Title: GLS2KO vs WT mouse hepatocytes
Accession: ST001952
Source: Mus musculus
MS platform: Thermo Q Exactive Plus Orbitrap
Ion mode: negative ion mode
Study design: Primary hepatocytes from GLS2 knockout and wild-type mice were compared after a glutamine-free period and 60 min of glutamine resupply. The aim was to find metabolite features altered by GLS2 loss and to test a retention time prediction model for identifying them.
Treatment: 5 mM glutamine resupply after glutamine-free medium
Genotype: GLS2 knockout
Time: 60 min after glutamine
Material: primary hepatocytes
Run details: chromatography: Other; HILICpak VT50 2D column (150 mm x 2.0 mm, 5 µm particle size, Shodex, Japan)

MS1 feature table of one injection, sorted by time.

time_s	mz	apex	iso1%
1243	128.0352	2.4e5	-
1243	68.0142	1.1e5	-
1246	126.8846	7.2e4	-
1246	127.6016	6.6e4	-
1247	145.0618	7.9e4	-
1247	146.0459	7.3e4	-
1247	120.0567	6.2e4	-
1247	384.9358	5.8e4	-
1249	126.9245	7.5e4	-
1250	126.8847	6.3e4	-
1251	126.9251	1.1e5	-
1251	355.9382	5.9e4	-
1251	299.9505	5.3e4	-
1252	126.8850	9.0e4	-
1252	254.8173	8.0e4	-
1252	126.9517	6.8e4	-
1252	102.9568	6.6e4	-
1253	184.8637	1.2e5	-
1253	356.8971	9.0e4	-
1253	247.0935	1.1e5	-
1253	98.8483	6.2e4	-
1253	99.0495	5.1e4	-
1256	127.6024	9.6e4	-
1257	126.8846	1.1e5	-
1258	127.0522	1.5e5	-
1258	126.9252	1.3e5	-
1258	126.8854	8.1e4	-
1260	127.0515	1.9e5	-
1260	98.0248	9.8e4	-
1260	96.9601	5.0e4	-
1261	72.9931	9.9e4	-
1262	126.2135	9.5e4	-
1262	126.8583	7.0e4	-
1263	127.0509	3.6e5	-
1263	127.6019	8.6e4	-
1267	126.9513	5.4e4	-
1270	127.0519	1.3e5	-
1270	68.0142	9.9e4	-
1272	126.7597	9.9e4	-
1272	127.6024	8.6e4	-
1272	76.0121	8.1e4	-
1273	329.0621	5.6e4	-
1274	127.0510	4.0e5	-
1274	99.0499	5.5e4	-
1275	396.0465	1.4e5	-
1275	455.9713	1.1e5	-
1275	99.0495	5.1e4	-
1277	126.9249	6.2e4	-
1277	161.0455	6.1e4	-
1278	126.8849	7.6e4	-
1280	308.0725	1.6e5	-
1281	635.1449	7.5e4	-
1282	72.9931	9.7e4	-
1284	108.0204	1.8e5	-
1284	126.9256	9.2e4	-
1285	68.0142	1.1e5	7
1285	126.9251	6.1e4	-
1286	126.8850	8.7e4	-
1287	126.2134	7.3e4	-
1288	72.9931	1.2e5	-
1288	126.8851	9.0e4	-
1288	98.8484	6.4e4	-
1289	126.9521	5.6e4	-
1290	126.7597	1.8e5	-
1290	99.0495	6.4e4	-
1290	477.9531	6.4e4	-
1291	127.6019	7.3e4	-
1291	296.6172	6.0e4	40
1292	126.9513	5.3e4	-
1295	127.0510	3.0e5	-
1295	126.8581	5.5e4	-
1296	127.0521	1.0e5	-
1297	127.6026	5.7e4	-
1299	126.9521	6.3e4	-
1303	126.8583	5.7e4	-
1305	91.0037	2.8e5	3
1305	126.9513	5.1e4	-
1306	65.0145	1.8e5	-
1306	101.0244	1.7e5	-
1306	203.0675	1.3e5	7
1306	68.0142	1.1e5	-
1306	72.9931	9.5e4	-
1307	126.2137	7.1e4	-
1307	185.0568	5.6e4	-
1307	126.9257	5.6e4	-
1308	127.0514	1.9e5	-
1308	126.7596	1.7e5	-
1308	126.8850	7.1e4	-
1309	126.7590	2.9e5	-
1309	127.0519	2.1e5	-
1312	126.9243	5.8e4	-
1313	127.0510	2.0e5	-
1315	126.7587	3.5e5	-
1315	126.9249	8.3e4	-
1317	126.8859	6.9e4	-
1318	126.8850	9.4e4	-
1318	126.9255	8.6e4	-
1321	323.9717	5.9e4	-
1321	126.8578	5.6e4	-
1322	140.0118	1.0e5	-
1323	72.9931	7.9e4	-
1323	126.9518	5.6e4	-
1324	127.0521	1.0e5	-
1324	126.2135	6.6e4	-
1324	126.5563	5.6e4	-
1324	98.8483	5.3e4	-
1326	127.0511	3.6e5	-
1326	262.8798	5.0e4	-
1327	126.2141	5.6e4	-
1327	126.8582	5.3e4	-
1330	126.7591	3.8e5	-
1330	127.0521	8.3e4	-
1330	310.0522	7.1e4	-
1332	68.0142	1.1e5	-
1332	72.9931	1.0e5	-
1332	76.0121	7.1e4	-
1332	126.8584	5.6e4	-
1336	248.9605	1.3e5	-
1336	101.0244	1.3e5	-
1336	142.9961	1.2e5	-
1336	116.0354	9.0e4	-
1336	126.9251	7.4e4	-
1337	250.8403	3.7e5	-
1337	224.9031	2.4e5	-
1337	292.7733	2.0e5	-
1337	264.8171	1.1e5	-
1337	76.0121	8.0e4	-
1337	220.8874	5.7e4	-
1337	114.0560	5.2e4	-
1337	234.8987	5.2e4	-
1339	127.0509	2.7e5	-
1339	72.9931	9.1e4	-
1340	126.8843	7.8e4	-
1343	127.0513	2.9e5	-
1344	89.0245	3.4e5	4
1344	72.9931	1.0e5	-
1344	98.0248	1.0e5	-
1344	126.9245	7.4e4	-
1345	316.9482	1.0e5	-
1345	127.6022	7.8e4	-
1345	126.2136	7.8e4	-
1346	126.7596	1.3e5	-
1346	126.8848	6.7e4	-
1346	126.9258	6.4e4	-
1347	76.0122	6.4e4	-
1348	126.9250	9.5e4	-
1349	126.8851	9.6e4	-
1349	254.9264	6.7e4	-
1349	72.9931	1.2e5	-
1349	246.8638	1.1e5	-
1349	119.0350	9.8e4	-
1350	127.0510	3.4e5	-
1350	356.8971	9.3e4	-
1350	370.9128	8.0e4	-
1350	304.1152	6.4e4	-
1350	294.0361	6.1e4	-
1351	336.8876	1.4e5	-
1351	305.0451	1.2e5	-
1351	456.8464	5.2e4	-
1352	316.0211	6.3e4	-
1353	126.8582	5.5e4	-
1354	126.2141	6.1e4	-
1355	254.8173	3.9e5	-
1355	434.8647	3.0e5	-
1355	532.8408	2.9e5	-
1355	198.9179	2.8e5	-
1355	190.8847	2.7e5	-
1355	126.0310	1.7e5	-
1355	630.8207	1.4e5	-
1355	554.8246	1.2e5	-
1355	370.0314	1.2e5	-
1355	369.9538	1.1e5	-
1355	404.0539	7.1e4	-
1355	750.7822	5.9e4	-
1355	100.9531	1.6e5	-
1355	126.2134	7.1e4	-
1355	127.6024	7.0e4	-
1357	196.9508	2.1e5	-
1357	65.0145	1.9e5	-
1357	142.9750	1.0e5	-
1357	80.9633	5.6e4	-
1357	97.9738	5.4e4	-
1358	127.0510	3.7e5	-
1358	126.7586	3.0e5	-
1358	99.0495	1.6e5	-
1358	68.0142	1.0e5	-
1358	217.8359	6.5e4	-
1358	195.2245	6.2e4	-
1358	296.8949	5.7e4	-
1358	194.6679	5.1e4	-
1358	101.0496	5.1e4	-
1358	79.0307	5.0e4	-
1359	158.9253	1.8e5	-
1359	178.9402	9.0e4	-
1360	272.0540	1.2e5	-
1360	126.9517	6.7e4	-
1361	390.9008	8.4e4	-
1361	330.8796	5.8e4	-
1362	91.0037	3.2e5	-
1363	652.8024	9.6e4	-
